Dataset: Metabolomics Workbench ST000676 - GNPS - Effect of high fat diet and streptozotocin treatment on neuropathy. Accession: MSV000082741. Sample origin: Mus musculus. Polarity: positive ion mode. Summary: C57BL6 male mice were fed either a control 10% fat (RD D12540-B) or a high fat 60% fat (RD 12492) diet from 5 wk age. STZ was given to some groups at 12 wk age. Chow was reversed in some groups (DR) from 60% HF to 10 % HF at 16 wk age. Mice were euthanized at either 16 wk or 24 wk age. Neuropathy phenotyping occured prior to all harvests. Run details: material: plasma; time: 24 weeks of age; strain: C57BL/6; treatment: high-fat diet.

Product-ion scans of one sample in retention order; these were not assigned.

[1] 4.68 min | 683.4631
| m/z | rel. int. |
|---|---|
| 59.0619 | 5 |
| 271.2104 | 1 |
| 272.2136 | 1 |
| 336.1766 | 2 |
| 454.1261 | 2 |
| 510.1947 | 3 |
| 511.1890 | 8 |
| 566.2590 | 3 |
| 567.2526 | 9 |
| 622.3135 | 10 |
| 623.3170 | 51 |
| 624.4347 | 2 |
| 643.2922 | 4 |
| 683.4622 | 100 |

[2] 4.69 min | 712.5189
| m/z | rel. int. |
|---|---|
| 88.1114 | 13 |
| 89.1136 | 3 |
| 90.0891 | 1 |
| 184.0707 | 3 |
| 279.1613 | 2 |
| 621.3109 | 9 |
| 643.2707 | 3 |
| 644.2867 | 12 |
| 644.3193 | 5 |
| 652.1347 | 12 |
| 694.3460 | 15 |
| 694.3735 | 6 |
| 695.4041 | 4 |
| 712.5149 | 100 |

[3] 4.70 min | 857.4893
| m/z | rel. int. |
|---|---|
| 184.0696 | 16 |
| 219.1690 | 9 |
| 275.0745 | 7 |
| 318.0931 | 6 |
| 467.2466 | 6 |
| 579.2742 | 13 |
| 622.2922 | 6 |
| 643.2991 | 21 |
| 797.4265 | 100 |
| 797.5583 | 9 |
| 799.5682 | 11 |
| 839.5523 | 6 |
| 840.4523 | 10 |
| 857.4850 | 92 |

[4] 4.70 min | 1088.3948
| m/z | rel. int. |
|---|---|
| 467.2428 | 5 |
| 468.2473 | 4 |
| 616.1768 | 100 |
| 643.2937 | 6 |
| 644.2930 | 3 |
| 1088.3977 | 46 |

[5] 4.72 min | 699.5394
| m/z | rel. int. |
|---|---|
| 184.0726 | 31 |
| 509.1819 | 2 |
| 579.5262 | 1 |
| 595.1664 | 2 |
| 601.5124 | 3 |
| 621.3147 | 13 |
| 639.1639 | 3 |
| 639.1956 | 1 |
| 640.3336 | 2 |
| 681.5278 | 1 |
| 699.5421 | 100 |

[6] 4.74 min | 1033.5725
| m/z | rel. int. |
|---|---|
| 413.2657 | 41 |
| 643.2917 | 81 |
| 1033.5702 | 100 |

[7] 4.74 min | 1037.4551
| m/z | rel. int. |
|---|---|
| 335.1848 | 2 |
| 399.2492 | 2 |
| 417.1548 | 20 |
| 509.1628 | 3 |
| 509.1905 | 5 |
| 565.2438 | 7 |
| 621.3141 | 100 |
| 622.2982 | 3 |
| 643.2786 | 4 |
| 645.3032 | 3 |
| 646.3163 | 4 |
| 647.3038 | 2 |
| 993.2028 | 2 |
| 1037.4602 | 70 |

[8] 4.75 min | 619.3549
| m/z | rel. int. |
|---|---|
| 509.1747 | 18 |
| 560.1688 | 38 |
| 560.1896 | 57 |
| 584.4928 | 58 |
| 601.4609 | 89 |
| 619.3466 | 100 |

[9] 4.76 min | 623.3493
| m/z | rel. int. |
|---|---|
| 223.0523 | 14 |
| 224.0554 | 11 |
| 272.2092 | 10 |
| 279.1153 | 11 |
| 280.1180 | 14 |
| 336.1812 | 14 |
| 337.1835 | 13 |
| 454.1277 | 21 |
| 455.1298 | 26 |
| 509.1873 | 10 |
| 510.1900 | 56 |
| 511.1921 | 100 |
| 566.2513 | 23 |
| 567.2557 | 83 |

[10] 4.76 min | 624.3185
| m/z | rel. int. |
|---|---|
| 223.0517 | 1 |
| 224.0542 | 2 |
| 280.1183 | 2 |
| 281.1225 | 2 |
| 336.1801 | 2 |
| 337.1837 | 2 |
| 455.1305 | 3 |
| 456.1289 | 3 |
| 510.1897 | 2 |
| 511.1933 | 11 |
| 512.1955 | 17 |
| 567.2593 | 5 |
| 568.2569 | 16 |
| 624.3209 | 100 |

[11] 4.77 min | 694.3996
| m/z | rel. int. |
|---|---|
| 74.0979 | 12 |
| 407.2588 | 1 |
| 565.2509 | 1 |
| 579.5348 | 32 |
| 621.3128 | 4 |
| 692.1913 | 1 |
| 694.4020 | 100 |

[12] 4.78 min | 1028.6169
| m/z | rel. int. |
|---|---|
| 391.2861 | 2 |
| 509.1868 | 4 |
| 565.2507 | 9 |
| 621.3113 | 100 |
| 638.3391 | 31 |
| 1028.6111 | 11 |

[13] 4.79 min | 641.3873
| m/z | rel. int. |
|---|---|
| 455.1282 | 3 |
| 456.1330 | 3 |
| 510.1879 | 3 |
| 511.1921 | 11 |
| 512.1947 | 16 |
| 567.2544 | 6 |
| 568.2579 | 17 |
| 623.3179 | 6 |
| 624.3202 | 100 |

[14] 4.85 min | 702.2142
| m/z | rel. int. |
|---|---|
| 184.0722 | 5 |
| 223.0634 | 9 |
| 266.9977 | 7 |
| 281.0519 | 12 |
| 297.0812 | 7 |
| 341.0185 | 18 |
| 355.0693 | 45 |
| 371.1023 | 48 |
| 429.0899 | 32 |
| 445.1220 | 34 |
| 643.2932 | 33 |
| 644.2891 | 4 |
| 667.1785 | 11 |
| 702.2173 | 100 |

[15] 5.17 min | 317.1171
| m/z | rel. int. |
|---|---|
| 59.0652 | 2 |
| 88.1144 | 1 |
| 98.9725 | 2 |
| 102.0891 | 5 |
| 103.1300 | 1 |
| 128.9547 | 9 |
| 155.0730 | 2 |
| 211.0014 | 4 |
| 216.9493 | 4 |
| 246.2238 | 3 |
| 256.9672 | 11 |
| 258.1469 | 9 |
| 258.2513 | 3 |
| 317.1158 | 100 |

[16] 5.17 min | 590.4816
| m/z | rel. int. |
|---|---|
| 334.2400 | 85 |
| 348.2562 | 64 |
| 352.2354 | 28 |
| 352.2552 | 100 |
| 366.2616 | 58 |
| 366.2810 | 23 |
| 367.3431 | 40 |
| 411.3299 | 15 |
| 427.3059 | 19 |
| 479.0664 | 45 |
| 479.0919 | 14 |
| 520.1124 | 68 |
| 572.4799 | 47 |
| 573.3985 | 81 |

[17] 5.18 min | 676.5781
| m/z | rel. int. |
|---|---|
| 184.0726 | 100 |
| 185.0762 | 19 |
| 616.1772 | 53 |
| 617.1814 | 2 |
| 658.5401 | 3 |

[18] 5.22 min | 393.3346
| m/z | rel. int. |
|---|---|
| 57.0715 | 5 |
| 113.1314 | 4 |
| 149.0223 | 96 |
| 150.0256 | 100 |
| 151.0271 | 55 |
| 167.0331 | 10 |
| 168.0366 | 14 |
| 169.0400 | 9 |
| 262.1544 | 5 |
| 263.1564 | 4 |
| 268.1820 | 4 |
| 280.1593 | 8 |
| 281.1609 | 15 |
| 357.2770 | 5 |

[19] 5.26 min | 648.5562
| m/z | rel. int. |
|---|---|
| 159.1158 | 3 |
| 319.2479 | 3 |
| 337.2544 | 11 |
| 355.2635 | 64 |
| 373.2728 | 76 |
| 391.2840 | 100 |
| 613.5202 | 3 |
| 631.5240 | 6 |
| 631.5528 | 6 |
| 648.5540 | 51 |

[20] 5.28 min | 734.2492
| m/z | rel. int. |
|---|---|
| 616.1762 | 100 |
| 674.2288 | 22 |
| 734.2481 | 17 |

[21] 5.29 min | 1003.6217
| m/z | rel. int. |
|---|---|
| 383.3340 | 16 |
| 664.4716 | 17 |
| 723.5378 | 100 |
| 724.5415 | 27 |
| 725.5374 | 41 |
| 725.5862 | 18 |
| 800.5093 | 16 |
| 889.5173 | 26 |
| 897.4614 | 20 |
| 943.4127 | 18 |
| 943.4697 | 63 |
| 943.5132 | 42 |
| 947.5380 | 86 |
| 947.5964 | 17 |

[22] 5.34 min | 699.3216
| m/z | rel. int. |
|---|---|
| 184.0783 | 4 |
| 421.3305 | 6 |
| 499.1454 | 4 |
| 522.1404 | 17 |
| 551.1835 | 5 |
| 579.5443 | 12 |
| 595.1722 | 16 |
| 601.5206 | 17 |
| 638.1658 | 7 |
| 639.1655 | 100 |
| 657.1574 | 14 |
| 682.3849 | 4 |
| 682.4099 | 4 |
| 697.5276 | 4 |

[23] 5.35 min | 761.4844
| m/z | rel. int. |
|---|---|
| 163.1077 | 2 |
| 184.0724 | 8 |
| 185.0754 | 2 |
| 219.1744 | 53 |
| 470.2339 | 1 |
| 520.2127 | 2 |
| 632.3353 | 22 |
| 688.3948 | 23 |
| 702.5707 | 5 |
| 703.5681 | 36 |
| 723.5406 | 4 |
| 731.5154 | 2 |
| 744.4623 | 18 |
| 761.4778 | 100 |

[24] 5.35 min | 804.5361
| m/z | rel. int. |
|---|---|
| 184.0735 | 100 |
| 185.0773 | 14 |
| 186.0751 | 5 |
| 413.2667 | 93 |
| 414.2705 | 100 |
| 742.5043 | 4 |
| 745.4537 | 7 |
| 786.5684 | 5 |
| 787.4979 | 6 |
| 787.5286 | 4 |

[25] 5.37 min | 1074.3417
| m/z | rel. int. |
|---|---|
| 540.4905 | 7 |
| 599.4759 | 7 |
| 599.5096 | 13 |
| 664.4863 | 8 |
| 665.4634 | 8 |
| 723.5373 | 100 |
| 723.5834 | 15 |
| 724.5242 | 33 |
| 724.5593 | 20 |
| 1012.4436 | 8 |
| 1014.4001 | 9 |
| 1014.4507 | 8 |
| 1040.4399 | 6 |
| 1057.3949 | 8 |

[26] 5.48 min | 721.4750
| m/z | rel. int. |
|---|---|
| 124.9988 | 2 |
| 184.0728 | 100 |
| 617.1685 | 6 |
| 617.1928 | 10 |
| 619.1821 | 2 |
| 653.4415 | 4 |
| 661.1667 | 2 |
| 675.2338 | 2 |
| 703.5760 | 6 |
| 721.4704 | 39 |

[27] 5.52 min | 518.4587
| m/z | rel. int. |
|---|---|
| 88.1117 | 28 |
| 128.1258 | 1 |
| 367.3323 | 8 |
| 431.3320 | 11 |
| 431.3783 | 6 |
| 459.2200 | 4 |
| 459.2499 | 6 |
| 518.4615 | 100 |

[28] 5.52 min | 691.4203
| m/z | rel. int. |
|---|---|
| 124.9985 | 2 |
| 184.0728 | 100 |
| 185.0763 | 35 |
| 186.0777 | 14 |
| 301.1405 | 20 |
| 413.2674 | 64 |
| 673.5598 | 3 |
| 689.3657 | 2 |
| 691.4138 | 35 |

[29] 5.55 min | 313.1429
| m/z | rel. int. |
|---|---|
| 65.0383 | 4 |
| 88.1121 | 4 |
| 91.0538 | 97 |
| 121.0245 | 4 |
| 121.0325 | 3 |
| 149.0217 | 100 |
| 170.0393 | 4 |
| 205.0840 | 42 |
| 212.1431 | 5 |
| 239.0680 | 8 |
| 239.1412 | 5 |
| 278.1801 | 4 |
| 281.2463 | 4 |
| 313.1420 | 48 |

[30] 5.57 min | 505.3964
| m/z | rel. int. |
|---|---|
| 59.0623 | 31 |
| 151.0742 | 3 |
| 165.0829 | 4 |
| 167.0709 | 9 |
| 197.0867 | 3 |
| 205.1191 | 5 |
| 209.0789 | 9 |
| 392.2935 | 6 |
| 427.3587 | 14 |
| 442.3656 | 3 |
| 445.3782 | 12 |
| 447.3870 | 2 |
| 487.3770 | 17 |
| 505.3914 | 100 |

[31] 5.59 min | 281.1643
| m/z | rel. int. |
|---|---|
| 121.0289 | 3 |
| 122.0320 | 3 |
| 123.0339 | 3 |
| 149.0232 | 55 |
| 150.0267 | 96 |
| 151.0278 | 100 |
| 205.0881 | 5 |
| 206.0882 | 9 |
| 207.0923 | 18 |
| 281.1670 | 30 |

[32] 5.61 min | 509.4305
| m/z | rel. int. |
|---|---|
| 59.0625 | 30 |
| 119.0264 | 4 |
| 165.0902 | 6 |
| 223.1293 | 2 |
| 251.1681 | 2 |
| 301.1410 | 4 |
| 321.2364 | 2 |
| 335.2580 | 3 |
| 373.3103 | 4 |
| 391.3218 | 12 |
| 409.3096 | 3 |
| 409.3358 | 5 |
| 451.3781 | 32 |
| 509.4293 | 100 |

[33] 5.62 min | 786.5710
| m/z | rel. int. |
|---|---|
| 184.0716 | 5 |
| 310.3108 | 2 |
| 311.3150 | 2 |
| 313.2750 | 13 |
| 337.2720 | 12 |
| 339.2917 | 2 |
| 513.3009 | 2 |
| 575.5021 | 23 |
| 593.5147 | 5 |
| 601.5142 | 3 |
| 645.4775 | 2 |
| 728.5687 | 3 |
| 769.5610 | 6 |
| 786.5721 | 100 |

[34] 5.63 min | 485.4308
| m/z | rel. int. |
|---|---|
| 59.0618 | 27 |
| 59.0894 | 1 |
| 384.3298 | 1 |
| 450.4241 | 8 |
| 467.3470 | 8 |
| 468.3682 | 6 |
| 485.4336 | 100 |

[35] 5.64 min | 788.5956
| m/z | rel. int. |
|---|---|
| 184.0726 | 13 |
| 730.5389 | 100 |

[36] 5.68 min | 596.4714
| m/z | rel. int. |
|---|---|
| 189.1667 | 1 |
| 228.1238 | 3 |
| 287.2687 | 2 |
| 337.2842 | 1 |
| 369.3535 | 10 |
| 383.1378 | 1 |
| 439.2165 | 2 |
| 495.2602 | 4 |
| 534.4250 | 3 |
| 551.3239 | 10 |
| 561.5275 | 2 |
| 578.4506 | 19 |
| 580.4987 | 1 |
| 596.4662 | 100 |

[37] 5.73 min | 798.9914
| m/z | rel. int. |
|---|---|
| 149.0264 | 18 |
| 184.0727 | 100 |
| 279.1556 | 8 |
| 391.2827 | 60 |
| 391.3023 | 8 |
| 392.2857 | 6 |
| 507.3631 | 11 |
| 618.5256 | 4 |
| 764.5743 | 18 |
| 780.5661 | 13 |

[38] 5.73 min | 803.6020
| m/z | rel. int. |
|---|---|
| 184.0734 | 3 |
| 203.1424 | 2 |
| 219.1742 | 100 |
| 220.1777 | 87 |
| 221.1807 | 30 |
| 620.4743 | 10 |
| 730.4730 | 8 |
| 744.4701 | 12 |
| 786.5358 | 47 |
| 800.9979 | 3 |

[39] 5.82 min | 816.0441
| m/z | rel. int. |
|---|---|
| 184.0724 | 16 |
| 645.4874 | 3 |
| 756.5490 | 4 |
| 757.5525 | 100 |
| 758.5640 | 13 |
| 770.4798 | 2 |
| 778.5380 | 7 |
| 779.5359 | 6 |
| 802.5353 | 12 |
| 803.5363 | 9 |
| 806.5746 | 7 |
| 807.5747 | 15 |
| 808.5732 | 6 |
| 816.0486 | 14 |

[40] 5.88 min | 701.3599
| m/z | rel. int. |
|---|---|
| 124.9993 | 4 |
| 184.0726 | 100 |
| 532.4050 | 9 |

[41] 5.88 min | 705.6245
| m/z | rel. int. |
|---|---|
| 124.9998 | 4 |
| 184.0731 | 100 |
| 185.0761 | 56 |
| 186.0775 | 29 |
| 687.5726 | 11 |
| 703.3303 | 6 |

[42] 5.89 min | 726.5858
| m/z | rel. int. |
|---|---|
| 542.4922 | 10 |
| 543.4946 | 54 |
| 666.4869 | 11 |
| 667.4882 | 100 |

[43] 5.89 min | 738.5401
| m/z | rel. int. |
|---|---|
| 184.0726 | 12 |
| 311.2553 | 2 |
| 526.3184 | 1 |
| 543.4930 | 1 |
| 597.4849 | 28 |
| 703.5635 | 1 |
| 738.5389 | 100 |

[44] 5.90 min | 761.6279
| m/z | rel. int. |
|---|---|
| 184.0729 | 20 |
| 703.5774 | 100 |
| 761.6213 | 18 |

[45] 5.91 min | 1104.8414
| m/z | rel. int. |
|---|---|
| 184.0765 | 17 |
| 666.4886 | 20 |
| 703.5813 | 82 |
| 703.6126 | 14 |
| 704.6015 | 15 |
| 725.5634 | 100 |
| 726.5349 | 13 |
| 726.5673 | 26 |
| 781.5546 | 14 |
| 782.5858 | 13 |
| 804.5511 | 26 |
| 806.5826 | 58 |
| 807.5547 | 11 |
| 1104.8368 | 81 |

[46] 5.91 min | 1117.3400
| m/z | rel. int. |
|---|---|
| 184.0737 | 8 |
| 666.4703 | 6 |
| 666.4957 | 7 |
| 667.4695 | 3 |
| 703.5749 | 71 |
| 725.5555 | 100 |
| 726.5571 | 43 |
| 727.5607 | 8 |
| 804.5558 | 11 |
| 805.5522 | 12 |
| 806.5497 | 3 |
| 806.5828 | 8 |
| 828.5563 | 15 |
| 1117.3486 | 88 |

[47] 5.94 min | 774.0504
| m/z | rel. int. |
|---|---|
| 184.0728 | 26 |
| 621.4875 | 4 |
| 744.5591 | 17 |
| 745.5538 | 4 |
| 756.5410 | 10 |
| 756.5818 | 8 |
| 757.5407 | 6 |
| 757.5660 | 11 |
| 766.5410 | 23 |
| 767.5351 | 8 |
| 767.5656 | 5 |
| 768.5572 | 13 |
| 769.5632 | 7 |
| 774.0466 | 100 |

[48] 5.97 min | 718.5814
| m/z | rel. int. |
|---|---|
| 184.0740 | 9 |
| 264.2743 | 2 |
| 282.2772 | 3 |
| 520.5122 | 4 |
| 538.5211 | 29 |
| 556.5310 | 82 |
| 616.1783 | 6 |
| 700.5696 | 15 |
| 718.5715 | 100 |

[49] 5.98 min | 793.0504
| m/z | rel. int. |
|---|---|
| 184.0739 | 65 |
| 369.3569 | 20 |
| 370.3567 | 30 |
| 371.3636 | 17 |
| 405.3972 | 14 |
| 645.4937 | 11 |
| 652.5426 | 18 |
| 756.5624 | 79 |
| 757.5641 | 73 |
| 778.5400 | 100 |
| 779.5483 | 92 |
| 780.5543 | 21 |
| 782.5757 | 17 |
| 793.0494 | 68 |

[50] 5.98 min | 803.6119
| m/z | rel. int. |
|---|---|
| 184.0731 | 43 |
| 219.1741 | 17 |
| 220.1783 | 12 |
| 221.1812 | 3 |
| 413.2660 | 79 |
| 620.4732 | 10 |
| 719.4584 | 3 |
| 744.4675 | 8 |
| 744.5544 | 8 |
| 745.5601 | 100 |
| 778.5336 | 16 |
| 782.5700 | 11 |
| 783.5752 | 9 |
| 786.5426 | 3 |

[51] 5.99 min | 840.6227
| m/z | rel. int. |
|---|---|
| 184.0734 | 11 |
| 657.4869 | 2 |
| 781.4821 | 3 |
| 782.5721 | 100 |

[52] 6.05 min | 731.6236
| m/z | rel. int. |
|---|---|
| 124.9997 | 2 |
| 184.0733 | 100 |
| 185.0767 | 36 |
| 186.0777 | 16 |
| 713.5867 | 6 |
| 729.2673 | 3 |

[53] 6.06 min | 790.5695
| m/z | rel. int. |
|---|---|
| 184.0726 | 18 |
| 369.3523 | 44 |
| 404.3885 | 19 |
| 732.5565 | 100 |
| 751.5735 | 3 |
| 752.5803 | 3 |

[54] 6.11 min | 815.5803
| m/z | rel. int. |
|---|---|
| 184.0735 | 19 |
| 806.5718 | 100 |
| 807.5756 | 91 |
| 808.5773 | 8 |

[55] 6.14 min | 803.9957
| m/z | rel. int. |
|---|---|
| 125.0011 | 3 |
| 184.0737 | 100 |
| 185.0737 | 9 |
| 219.1728 | 7 |
| 220.1733 | 3 |
| 621.4700 | 8 |
| 745.4603 | 4 |
| 782.5724 | 71 |
| 783.5751 | 81 |
| 783.6525 | 2 |
| 784.5768 | 23 |
| 784.6201 | 5 |
| 801.0356 | 3 |

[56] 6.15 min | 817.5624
| m/z | rel. int. |
|---|---|
| 184.0731 | 20 |
| 645.4866 | 15 |
| 769.4784 | 18 |
| 806.5713 | 100 |
| 807.5723 | 16 |
| 808.5798 | 4 |
| 809.5840 | 4 |
| 810.5887 | 2 |

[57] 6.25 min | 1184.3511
| m/z | rel. int. |
|---|---|
| 184.0711 | 3 |
| 621.4780 | 3 |
| 745.4832 | 8 |
| 758.5576 | 6 |
| 758.5797 | 4 |
| 759.5710 | 2 |
| 780.5447 | 4 |
| 782.5726 | 56 |
| 783.5615 | 3 |
| 783.5861 | 3 |
| 804.5524 | 100 |
| 805.5534 | 12 |
| 828.5491 | 2 |
| 1184.3353 | 29 |

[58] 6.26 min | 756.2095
| m/z | rel. int. |
|---|---|
| 184.0758 | 100 |

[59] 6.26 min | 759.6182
| m/z | rel. int. |
|---|---|
| 86.0972 | 5 |
| 124.9993 | 11 |
| 166.0623 | 2 |
| 184.0719 | 100 |
| 184.8568 | 6 |
| 184.9602 | 5 |
| 185.0742 | 42 |
| 496.3409 | 4 |
| 497.3443 | 5 |
| 503.3321 | 3 |
| 576.5076 | 3 |
| 757.1541 | 22 |

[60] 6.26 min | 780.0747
| m/z | rel. int. |
|---|---|
| 184.0723 | 34 |
| 185.0765 | 3 |
| 575.5024 | 3 |
| 597.4848 | 11 |
| 721.4833 | 13 |
| 758.5697 | 65 |
| 759.5751 | 100 |
| 760.5751 | 49 |
